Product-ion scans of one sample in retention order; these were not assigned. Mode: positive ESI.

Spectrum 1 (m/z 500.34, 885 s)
dominant, >50%: m/z 465.1747; 483.2054
intermediate, 10-50%: m/z 482.1707
minor, <10%: m/z 455.1509; 456.1817; 464.2341

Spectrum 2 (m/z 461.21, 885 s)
dominant, >50%: m/z 443.0798
intermediate, 10-50%: m/z 397.0952; 415.1394; 425.1613; 442.3134; 444.0758
minor, <10%: m/z 333.1461; 379.0235; 401.1557; 407.1401; 416.0056; 417.1799

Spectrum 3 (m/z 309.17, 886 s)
dominant, >50%: m/z 291.0141
intermediate, 10-50%: m/z 263.0490; 273.0542; 281.0482
minor, <10%: m/z 239.0454; 245.0068; 247.0761; 249.0205; 251.0747; 265.1896; 277.0672; 290.0208; 291.9641

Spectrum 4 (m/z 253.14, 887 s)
dominant, >50%: m/z 235.0216
intermediate, 10-50%: m/z 206.9793; 217.1516; 225.0700
minor, <10%: m/z 189.1454; 193.1479; 194.9732; 209.0861; 211.0183; 235.8962

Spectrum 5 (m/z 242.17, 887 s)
dominant, >50%: m/z 181.1479; 224.0573
intermediate, 10-50%: m/z 186.1763; 196.1159; 214.1692; 225.0445
minor, <10%: m/z 111.0105; 172.0691; 182.0202; 197.0470; 197.9807; 199.0610; 200.1379; 206.1798; 210.9560

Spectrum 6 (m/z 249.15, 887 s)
dominant, >50%: m/z 231.0545
intermediate, 10-50%: m/z 203.0921
minor, <10%: m/z 175.1145; 189.0767; 213.1259; 220.9515

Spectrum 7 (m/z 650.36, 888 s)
dominant, >50%: m/z 632.2360
intermediate, 10-50%: m/z 614.3362; 633.2720
minor, <10%: m/z 435.3395; 588.4965; 590.2385; 605.8667; 615.1777; 631.4528

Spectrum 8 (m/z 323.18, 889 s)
dominant, >50%: m/z 305.1005
intermediate, 10-50%: m/z 277.1295; 287.1505
minor, <10%: m/z 235.2578; 243.2098; 249.1897; 259.0545; 263.0870; 277.9818; 279.0588; 281.0121; 291.1092; 295.0974; 306.0737

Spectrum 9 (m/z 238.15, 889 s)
dominant, >50%: m/z 160.0418; 220.1037
intermediate, 10-50%: m/z 158.9942; 174.0755; 178.1471; 181.0568; 182.1020; 192.0537
minor, <10%: m/z 136.0259; 164.0393; 196.0419; 202.1329; 210.1172; 221.1589

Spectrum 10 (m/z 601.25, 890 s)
dominant, >50%: m/z 583.0967
intermediate, 10-50%: m/z 472.2742; 504.2205; 541.1417; 551.2070; 555.2031; 565.0621; 569.3407; 583.9842
minor, <10%: m/z 400.3141; 432.1385; 454.1525; 455.2654; 511.1524; 522.9111; 524.3770; 529.3285; 536.8335; 538.1387; 539.2407; 546.4941; 547.2024; 552.5104; 556.1669; 557.1440; 564.3410; 566.1232; 582.2242; 584.5233

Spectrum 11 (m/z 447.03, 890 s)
dominant, >50%: m/z 428.9814
intermediate, 10-50%: m/z 382.9417; 401.0800; 411.0290; 428.1679

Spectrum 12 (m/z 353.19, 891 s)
dominant, >50%: m/z 335.1015
intermediate, 10-50%: m/z 206.9671; 252.8777; 317.0442
minor, <10%: m/z 293.1419; 307.0906; 308.1938; 311.1742; 334.1848; 336.1018

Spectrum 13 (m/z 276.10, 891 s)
dominant, >50%: m/z 258.0849; 258.9615
intermediate, 10-50%: m/z 230.1423
minor, <10%: m/z 202.0756; 204.2014; 206.0830; 216.1261; 231.1169; 232.1902; 234.1664; 240.9819; 243.9488; 246.0781; 248.0898; 261.0805

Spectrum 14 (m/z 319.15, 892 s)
dominant, >50%: m/z 301.0992
intermediate, 10-50%: m/z 273.1064; 283.1305
minor, <10%: m/z 191.0629; 245.1141; 255.2197; 259.1935; 261.2111; 275.0378; 291.1274

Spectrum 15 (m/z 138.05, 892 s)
dominant, >50%: m/z 96.0694; 109.9721
intermediate, 10-50%: m/z 68.9130; 117.0711; 119.9810; 120.9700

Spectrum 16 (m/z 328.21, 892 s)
dominant, >50%: m/z 310.0942; 310.9192
intermediate, 10-50%: m/z 268.1366; 281.9733; 283.0749; 293.2611; 300.0852
minor, <10%: m/z 164.8559; 213.0766; 216.2009; 226.1312; 265.0435; 266.0270; 269.2550; 284.3076; 286.2899; 292.6822

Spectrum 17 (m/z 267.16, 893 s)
dominant, >50%: m/z 249.0904
intermediate, 10-50%: m/z 185.0874; 203.0067; 209.0495; 221.0735; 231.0536
minor, <10%: m/z 155.0007; 189.1874; 207.0606; 211.1236; 223.0488; 235.0819; 239.0569

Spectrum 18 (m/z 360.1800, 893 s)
dominant, >50%: m/z 342.1832
intermediate, 10-50%: m/z 314.1485; 315.0590; 324.0174; 341.1729; 343.0639
minor, <10%: m/z 295.1408; 296.0915; 301.0712; 313.2823; 316.1943; 317.2587; 323.1136; 324.9882; 332.1546

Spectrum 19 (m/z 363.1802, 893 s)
dominant, >50%: m/z 345.0287
intermediate, 10-50%: m/z 317.1473; 327.0999
minor, <10%: m/z 299.2833; 303.1574; 318.1275; 319.0988; 344.2079; 346.0062

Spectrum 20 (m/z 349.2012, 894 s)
dominant, >50%: m/z 331.0939
intermediate, 10-50%: m/z 303.1096; 313.1636
minor, <10%: m/z 285.1688; 289.2675; 321.0856; 332.1297

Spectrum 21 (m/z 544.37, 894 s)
dominant, >50%: m/z 509.2036; 527.1133
intermediate, 10-50%: m/z 377.1920; 526.1972
minor, <10%: m/z 183.0014; 245.2525; 333.1333; 421.2063; 465.2779; 481.0268; 498.2423; 499.2422; 500.2842; 508.1052; 535.0624

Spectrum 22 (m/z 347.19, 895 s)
dominant, >50%: m/z 329.0990
intermediate, 10-50%: m/z 283.0056; 301.0503; 311.1356
minor, <10%: m/z 287.0699; 302.9998; 315.0947; 319.0379; 330.1447

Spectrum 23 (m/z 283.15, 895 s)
dominant, >50%: m/z 265.0978
intermediate, 10-50%: m/z 223.0381; 225.0371
minor, <10%: m/z 237.0766; 246.9796; 255.1428

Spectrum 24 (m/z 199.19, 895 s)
dominant, >50%: m/z 180.9459
intermediate, 10-50%: m/z 149.1881
minor, <10%: m/z 153.0624; 157.0334; 157.9881; 171.0843; 183.9707

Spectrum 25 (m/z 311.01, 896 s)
dominant, >50%: m/z 293.0065
intermediate, 10-50%: m/z 147.0688; 164.9426; 187.0428; 265.0519; 283.0828
minor, <10%: m/z 119.0470; 251.1007; 253.1473; 267.1424; 269.1423; 275.0321; 292.0577; 294.1338

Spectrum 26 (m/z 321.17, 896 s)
dominant, >50%: m/z 303.0779
intermediate, 10-50%: m/z 275.1725; 285.0728
minor, <10%: m/z 243.0808; 247.0522; 257.1675; 259.0991; 261.1002; 276.0982; 277.2138; 289.1406; 293.0984

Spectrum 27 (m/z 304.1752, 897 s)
dominant, >50%: m/z 286.0384
intermediate, 10-50%: m/z 244.0617; 245.1636; 258.1226; 260.0489; 268.1030; 276.2355; 285.2126; 287.0209
minor, <10%: m/z 185.1897; 187.1164; 215.1805; 216.2330; 217.0188; 230.0748; 243.0968; 247.0259; 257.0220; 259.0876; 261.1550; 262.1643; 267.1607; 290.1295

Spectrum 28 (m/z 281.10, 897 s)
dominant, >50%: m/z 263.0974
intermediate, 10-50%: m/z 156.0439; 235.0665; 245.1642; 253.0934
minor, <10%: m/z 88.0220; 151.0547; 195.1325; 207.2220; 211.1319; 219.0786; 221.0559; 223.1387; 237.1374; 238.1784; 239.0211; 262.1198

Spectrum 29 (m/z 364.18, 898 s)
dominant, >50%: m/z 179.0410; 346.1677
intermediate, 10-50%: m/z 133.0591; 161.0255; 168.0208; 185.9514; 319.0212; 345.1188; 347.1042
minor, <10%: m/z 139.9904; 318.1946; 327.1100; 328.0815; 329.2334

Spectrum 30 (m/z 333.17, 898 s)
dominant, >50%: m/z 315.0844
intermediate, 10-50%: m/z 205.0767; 287.1253; 297.1609
minor, <10%: m/z 259.0966; 269.2855; 271.2197; 273.0602; 289.2061; 305.0763

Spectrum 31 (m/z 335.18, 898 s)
dominant, >50%: m/z 317.0467
intermediate, 10-50%: m/z 289.1170; 299.1732
minor, <10%: m/z 257.0797; 271.2502; 275.1814; 281.1034; 291.1593; 318.1442

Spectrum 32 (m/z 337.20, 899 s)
dominant, >50%: m/z 319.0698
intermediate, 10-50%: m/z 291.1104; 301.2389
minor, <10%: m/z 277.0465; 292.2047; 293.0383; 309.2035; 320.0978

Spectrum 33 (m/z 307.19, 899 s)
dominant, >50%: m/z 289.0940
intermediate, 10-50%: m/z 261.0477; 271.0712
minor, <10%: m/z 243.0904; 247.0269; 249.0634; 263.1630; 265.0912; 279.1211; 290.0964

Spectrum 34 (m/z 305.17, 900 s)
dominant, >50%: m/z 287.0636
intermediate, 10-50%: m/z 245.0911; 259.0982; 269.0816
minor, <10%: m/z 205.0429; 217.0098; 231.0878; 241.1248; 249.1084; 261.0052; 263.0601; 272.9831; 277.0630; 288.0305

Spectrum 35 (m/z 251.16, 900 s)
dominant, >50%: m/z 233.1297
intermediate, 10-50%: m/z 205.0455; 215.1196
minor, <10%: m/z 177.0624; 187.0731; 189.0962; 191.0204; 207.1454; 209.1887; 223.1588

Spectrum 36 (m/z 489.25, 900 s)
dominant, >50%: m/z 471.1278
intermediate, 10-50%: m/z 443.1289; 453.1217; 470.2020; 472.1375
minor, <10%: m/z 425.1219; 427.1977; 435.2276; 445.1599

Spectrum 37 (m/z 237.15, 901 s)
dominant, >50%: m/z 219.0995
intermediate, 10-50%: m/z 159.0489; 176.9758; 181.0386; 191.0269; 195.0724; 209.0630
minor, <10%: m/z 137.1262; 163.0202; 173.0654; 201.0031

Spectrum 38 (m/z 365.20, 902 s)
dominant, >50%: m/z 347.1180
intermediate, 10-50%: m/z 179.0511; 319.1419; 329.0864; 348.1022
minor, <10%: m/z 168.0667; 180.0968; 301.1066; 305.1059; 320.1004; 337.0849; 346.2002

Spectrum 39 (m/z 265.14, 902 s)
dominant, >50%: m/z 247.0683
intermediate, 10-50%: m/z 205.0338; 219.1690; 229.1765
minor, <10%: m/z 173.0793; 201.1593; 209.0467; 220.9905; 222.9123; 237.1441

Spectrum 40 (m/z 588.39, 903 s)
dominant, >50%: m/z 553.2428; 570.1008; 571.1564
intermediate, 10-50%: m/z 552.3525
minor, <10%: m/z 183.1553; 243.0846; 289.1408; 377.2689; 465.0409; 507.0485; 527.3187; 534.1989; 542.0892; 543.2454; 544.0817; 574.6191

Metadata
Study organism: Coral reef sea water
Acquired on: 7T LTQ FT Ultra, Thermo Fisher Scientific
Method: reverse phase LC, positive ESI, FT-ICR
Material: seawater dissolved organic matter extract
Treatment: off reef seawater
Setting: near-shore hard bottom reef
Project: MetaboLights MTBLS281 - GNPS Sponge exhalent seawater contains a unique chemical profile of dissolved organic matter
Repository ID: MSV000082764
